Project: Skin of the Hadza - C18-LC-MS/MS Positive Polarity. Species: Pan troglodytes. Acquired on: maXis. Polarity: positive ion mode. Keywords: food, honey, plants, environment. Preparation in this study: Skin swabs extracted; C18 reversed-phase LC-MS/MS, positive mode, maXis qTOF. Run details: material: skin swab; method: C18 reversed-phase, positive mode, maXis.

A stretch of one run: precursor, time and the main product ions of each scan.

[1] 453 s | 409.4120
Dominant (>70%) at m/z 162.904; 330.810; 348.322; 376.315; 377.316; 391.330; 409.415.
Major (30-70%) at m/z 133.085; 135.001; 137.130; 139.167; 156.124; 165.927; 184.171; 184.887; 192.106; 195.123; 196.125; 197.129; 206.880; 250.174; 269.871; 336.336; 346.253; 347.338; 349.308; 351.333; 359.289; 362.336; 362.673; 363.321; 366.412; 373.218; 391.272; 407.277; 407.321.

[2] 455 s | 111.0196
Dominant (>70%) at m/z 97.007.
Major (30-70%) at m/z 77.995; 100.013.
Minor (10-30%) at m/z 88.022.

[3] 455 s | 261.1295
Dominant (>70%) at m/z 261.129.
Minor (10-30%) at m/z 162.957; 177.133; 183.045; 200.133; 202.093; 203.182; 204.119; 207.135; 223.074; 238.134; 242.235; 243.099; 244.235; 245.159; 255.911.
Trace (<10%) at m/z 199.779.

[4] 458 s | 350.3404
Dominant (>70%) at m/z 350.343.
Major (30-70%) at m/z 135.071; 183.145; 235.135; 308.340; 332.017.
Minor (10-30%) at m/z 123.110; 124.118; 137.128; 162.904; 170.160; 172.956; 179.007; 180.836; 198.164; 236.197; 237.111; 250.153; 275.236; 293.281; 309.205; 310.338; 321.324; 330.284; 333.278; 336.301.
Trace (<10%) at m/z 87.014; 144.873; 239.145; 281.292.

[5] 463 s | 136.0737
Dominant (>70%) at m/z 136.074.
Minor (10-30%) at m/z 117.960.

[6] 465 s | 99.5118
Dominant (>70%) at m/z 99.513.
Trace (<10%) at m/z 86.222.

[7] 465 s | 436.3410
Dominant (>70%) at m/z 436.338.
Major (30-70%) at m/z 123.943; 183.027; 226.957; 360.328; 405.223; 406.327; 433.901.
Minor (10-30%) at m/z 97.099; 153.104; 157.083; 175.112; 182.052; 203.078; 252.223; 272.150; 283.265; 287.224; 324.184; 333.256; 334.012; 337.312; 339.195; 355.262; 367.156; 372.214; 376.323; 378.217; 386.295; 407.335; 434.133; 434.290; 434.361.
Trace (<10%) at m/z 365.337.

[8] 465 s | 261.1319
Dominant (>70%) at m/z 261.131.
Major (30-70%) at m/z 136.087; 160.085; 167.080; 179.078; 243.181.
Minor (10-30%) at m/z 102.063; 162.005; 200.204; 220.091; 225.865.

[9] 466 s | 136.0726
Dominant (>70%) at m/z 136.074.
Major (30-70%) at m/z 117.954.

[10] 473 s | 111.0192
Dominant (>70%) at m/z 106.013.
Major (30-70%) at m/z 79.018; 88.023; 97.013; 98.959; 100.015; 109.018.

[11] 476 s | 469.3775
Dominant (>70%) at m/z 462.940; 469.376.
Major (30-70%) at m/z 86.095; 172.025; 205.101; 254.100; 254.867; 294.300; 297.254; 307.798; 340.783; 348.724; 351.711; 353.298; 388.327; 391.967; 401.140; 405.228; 423.352; 428.243; 430.323; 431.194; 450.389.
Minor (10-30%) at m/z 183.046; 377.198; 387.140; 431.313; 464.301; 466.372; 467.292.
Trace (<10%) at m/z 166.957; 297.292; 297.951; 429.729.

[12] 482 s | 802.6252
Dominant (>70%) at m/z 802.631.
Major (30-70%) at m/z 89.060; 216.830; 265.164; 271.253; 286.023; 286.837; 335.864; 341.323; 355.281; 357.258; 406.329; 419.365; 430.838; 437.437; 441.313; 446.364; 447.718; 447.777; 455.127; 475.007; 497.239; 497.430; 507.296; 513.575; 521.282; 536.760; 543.270; 554.884; 607.053; 625.576; 635.245; 668.898; 712.559; 800.690; 802.615.

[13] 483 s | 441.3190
Dominant (>70%) at m/z 441.320.
Minor (10-30%) at m/z 80.953; 156.946; 172.142; 184.888; 196.046; 239.073; 327.820; 338.346; 344.219; 368.315; 374.815; 377.317; 397.278; 399.290; 401.219; 410.366; 422.358; 438.402; 439.330; 439.398; 439.506.
Trace (<10%) at m/z 101.882; 278.829; 372.759; 396.815; 427.280; 436.008; 438.764.

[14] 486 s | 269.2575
Dominant (>70%) at m/z 269.255.
Major (30-70%) at m/z 100.016; 129.057; 140.065; 186.115; 210.133; 213.072; 224.091; 233.230; 250.269; 252.842; 253.026.
Minor (10-30%) at m/z 95.086; 99.116; 172.102; 181.095; 189.994; 226.248; 251.147; 267.207.
Trace (<10%) at m/z 142.120; 266.814.

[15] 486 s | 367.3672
Dominant (>70%) at m/z 367.365.
Minor (10-30%) at m/z 140.147; 168.171; 173.116; 199.181; 207.178; 211.218; 218.968; 235.247; 253.117; 264.775; 265.325; 286.854; 307.183; 320.873; 324.219; 327.215; 333.394; 348.181; 365.134; 365.197; 365.269; 365.352.
Trace (<10%) at m/z 125.130; 213.191; 265.238; 320.261; 323.357; 363.701.

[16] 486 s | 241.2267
Dominant (>70%) at m/z 241.229.
Major (30-70%) at m/z 142.113; 225.148.
Minor (10-30%) at m/z 85.105; 189.142.
Trace (<10%) at m/z 186.977.

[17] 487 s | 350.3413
Dominant (>70%) at m/z 350.341.
Minor (10-30%) at m/z 95.084; 185.156; 189.101; 192.079; 217.195; 233.230; 239.216; 249.257; 292.311; 340.096.
Trace (<10%) at m/z 112.083; 113.093; 123.117; 143.112; 183.148; 185.179; 206.109; 212.066; 224.034; 237.099; 249.220; 251.229; 254.946; 266.177; 284.837; 308.327; 331.241; 341.766; 348.262.

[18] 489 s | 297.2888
Dominant (>70%) at m/z 297.288.
Major (30-70%) at m/z 111.120; 119.082; 125.092; 156.139; 162.088; 167.056; 173.089; 182.027; 184.886; 193.188; 206.021; 239.234; 251.907; 255.126; 257.246; 278.985; 279.207; 280.158; 282.066.
Minor (10-30%) at m/z 120.986; 151.164; 221.228; 234.013; 281.124; 283.178.
Trace (<10%) at m/z 211.261; 242.263; 277.151.

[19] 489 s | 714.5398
Dominant (>70%) at m/z 406.336; 714.543.
Major (30-70%) at m/z 135.084; 165.081; 175.096; 221.145; 236.236; 240.049; 266.200; 268.114; 282.088; 285.031; 315.288; 387.338; 404.394; 409.926; 446.342; 464.804; 469.389; 547.656; 627.266; 676.418; 696.514; 697.543; 712.562.
Minor (10-30%) at m/z 133.081; 231.057; 265.157; 301.184; 304.270; 306.246; 392.347; 509.410; 536.183; 549.053; 574.050.

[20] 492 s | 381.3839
Dominant (>70%) at m/z 338.343; 381.382.
Major (30-70%) at m/z 100.116; 137.132; 149.132; 167.051; 184.887; 345.282; 379.384.
Minor (10-30%) at m/z 80.944; 127.084; 143.117; 157.132; 158.965; 198.184; 199.176; 204.864; 212.057; 217.081; 236.081; 254.280; 267.240; 269.960; 271.098; 279.085; 282.276; 296.120; 303.303; 304.114; 323.311; 337.323; 338.405; 351.289; 361.109; 379.289.
Trace (<10%) at m/z 169.968.

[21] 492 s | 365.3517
Dominant (>70%) at m/z 365.349.
Major (30-70%) at m/z 85.101; 89.056; 103.031; 109.104; 151.098; 151.920; 153.123; 154.154; 175.921; 198.161; 225.199; 226.095; 265.125; 267.243; 283.172; 284.807; 306.292; 317.762; 320.856; 321.273; 322.365; 323.293; 350.280; 350.332; 363.284.
Minor (10-30%) at m/z 199.170; 241.083; 254.106; 295.276; 322.782; 323.243; 346.343; 348.292; 363.159; 363.254.

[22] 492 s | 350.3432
Dominant (>70%) at m/z 350.343.
Minor (10-30%) at m/z 80.946; 97.100; 125.133; 171.114; 183.147; 199.184; 254.123; 306.148; 310.210; 320.139; 331.146; 331.845; 334.330; 336.329.
Trace (<10%) at m/z 107.969; 109.109; 123.085; 147.130; 155.119; 158.961; 162.013; 167.186; 170.153; 206.005; 221.191; 224.232; 229.057; 241.959; 286.014; 308.325; 317.243; 320.199; 322.263; 334.796; 348.172.

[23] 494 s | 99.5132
Dominant (>70%) at m/z 99.513.
Major (30-70%) at m/z 97.011.
Minor (10-30%) at m/z 96.019.

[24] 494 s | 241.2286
Dominant (>70%) at m/z 241.230.
Major (30-70%) at m/z 97.094; 106.069; 113.139; 119.062; 179.172; 203.110.
Minor (10-30%) at m/z 118.860; 164.075; 166.062; 172.093; 184.891; 198.224; 200.202.

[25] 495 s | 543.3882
Dominant (>70%) at m/z 543.389.
Minor (10-30%) at m/z 97.074; 133.084; 177.110; 184.139; 207.216; 219.175; 235.141; 430.846; 524.896; 541.408; 541.866.
Trace (<10%) at m/z 197.068; 224.079; 311.295; 326.831; 328.847; 344.784; 348.786; 350.351; 351.032; 373.308; 416.312; 421.806; 447.393; 455.008; 469.261; 485.340; 500.729; 508.904; 523.412; 540.326; 540.356; 540.400; 540.446; 541.167.

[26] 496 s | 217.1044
Dominant (>70%) at m/z 217.105.
Major (30-70%) at m/z 113.986; 176.119.
Minor (10-30%) at m/z 90.979; 123.040; 175.102.
Trace (<10%) at m/z 195.133.

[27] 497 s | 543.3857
Dominant (>70%) at m/z 543.385.
Minor (10-30%) at m/z 107.970; 157.065; 184.884; 198.046; 219.177; 226.873; 229.100; 250.187; 251.125; 254.140; 263.979; 266.099; 360.322; 390.097; 391.725; 402.744; 404.922; 406.329; 410.119; 461.847; 512.344; 520.204; 520.290; 523.169.
Trace (<10%) at m/z 180.157; 190.122; 199.130; 329.903; 366.028; 383.217; 409.182; 483.387; 533.552; 534.250.

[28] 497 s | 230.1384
Dominant (>70%) at m/z 230.141.
Minor (10-30%) at m/z 172.099; 184.889; 189.106; 190.111; 201.136; 211.124; 213.129.
Trace (<10%) at m/z 161.019; 191.066.

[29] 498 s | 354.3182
Dominant (>70%) at m/z 331.301; 354.316.
Major (30-70%) at m/z 313.292; 332.305.
Minor (10-30%) at m/z 96.042; 97.049; 99.061; 101.041; 101.069; 117.069; 131.087; 132.092; 141.109; 147.082; 147.167; 155.121; 168.103; 175.109; 195.213; 212.187; 216.928; 225.067; 227.211; 252.084; 269.098; 271.238; 306.270; 309.280; 310.120; 314.297; 331.136; 333.310; 337.327; 349.313; 351.318; 352.344.

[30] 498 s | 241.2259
Dominant (>70%) at m/z 241.226.
Minor (10-30%) at m/z 90.976; 180.050; 194.090; 211.131; 224.132.

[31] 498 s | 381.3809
Dominant (>70%) at m/z 338.341; 381.383.
Major (30-70%) at m/z 379.368.
Minor (10-30%) at m/z 93.070; 97.068; 113.131; 114.093; 124.111; 141.104; 151.146; 157.012; 167.079; 169.128; 171.130; 184.898; 194.206; 204.070; 208.206; 230.133; 231.184; 232.077; 242.235; 247.240; 265.098; 267.236; 269.904; 280.298; 291.183; 303.299; 320.322; 321.311; 336.356; 342.038; 350.266; 352.276; 374.371.

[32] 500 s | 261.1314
Dominant (>70%) at m/z 261.129.
Minor (10-30%) at m/z 132.033; 160.011; 169.095.
Trace (<10%) at m/z 172.094; 175.823; 233.952; 244.151.

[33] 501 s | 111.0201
Dominant (>70%) at m/z 109.018.
Major (30-70%) at m/z 83.084; 97.005; 98.007; 100.011.
Minor (10-30%) at m/z 108.908.

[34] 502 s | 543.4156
Dominant (>70%) at m/z 543.414.
Major (30-70%) at m/z 341.990.
Minor (10-30%) at m/z 133.090; 155.055; 162.072; 184.890; 189.024; 190.899; 200.859; 210.150; 224.072; 261.938; 268.117; 270.977; 271.009; 281.858; 328.190; 356.296; 361.323; 366.264; 379.315; 397.186; 399.209; 406.315; 407.306; 410.756; 414.949; 422.863; 449.847; 456.165; 465.361; 479.139; 479.953; 514.497; 540.403; 541.420.

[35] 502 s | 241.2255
Dominant (>70%) at m/z 241.228.
Major (30-70%) at m/z 85.114; 170.084.
Minor (10-30%) at m/z 112.123; 156.082; 180.074; 198.102; 201.116; 223.166.
Trace (<10%) at m/z 194.115.

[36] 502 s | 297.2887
Dominant (>70%) at m/z 297.287.
Major (30-70%) at m/z 254.285.
Minor (10-30%) at m/z 83.088; 94.966; 139.113; 171.128; 185.171; 191.094; 239.225; 257.252; 258.248; 268.889; 273.009; 279.051; 280.264.
Trace (<10%) at m/z 214.088; 239.108.

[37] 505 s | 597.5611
Dominant (>70%) at m/z 597.562.
Minor (10-30%) at m/z 85.097; 103.057; 113.076; 130.098; 133.083; 177.112; 195.147; 222.225; 243.152; 244.133; 331.306; 407.318; 427.323; 452.381; 541.314; 550.148; 561.119.
Trace (<10%) at m/z 109.101; 141.114; 175.030; 217.063; 231.115; 273.098; 315.235; 327.261; 345.273; 395.239; 456.246; 553.478; 554.386; 574.154; 583.520; 587.918; 595.506.

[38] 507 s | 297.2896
Dominant (>70%) at m/z 297.289.
Minor (10-30%) at m/z 107.086; 111.113; 137.137; 240.151; 254.314; 256.264; 257.249; 274.075.
Trace (<10%) at m/z 168.803; 183.145; 272.931; 282.282.

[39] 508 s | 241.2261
Dominant (>70%) at m/z 241.227.
Major (30-70%) at m/z 198.130.
Minor (10-30%) at m/z 140.070; 141.166; 150.095; 158.962; 171.149; 172.099; 173.079; 187.102; 198.222; 206.072.
Trace (<10%) at m/z 136.839.

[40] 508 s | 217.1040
Dominant (>70%) at m/z 217.104.
Major (30-70%) at m/z 175.135.
Minor (10-30%) at m/z 134.992; 158.148; 162.110; 194.983; 198.127; 211.996; 214.939.
Trace (<10%) at m/z 200.257; 215.172.
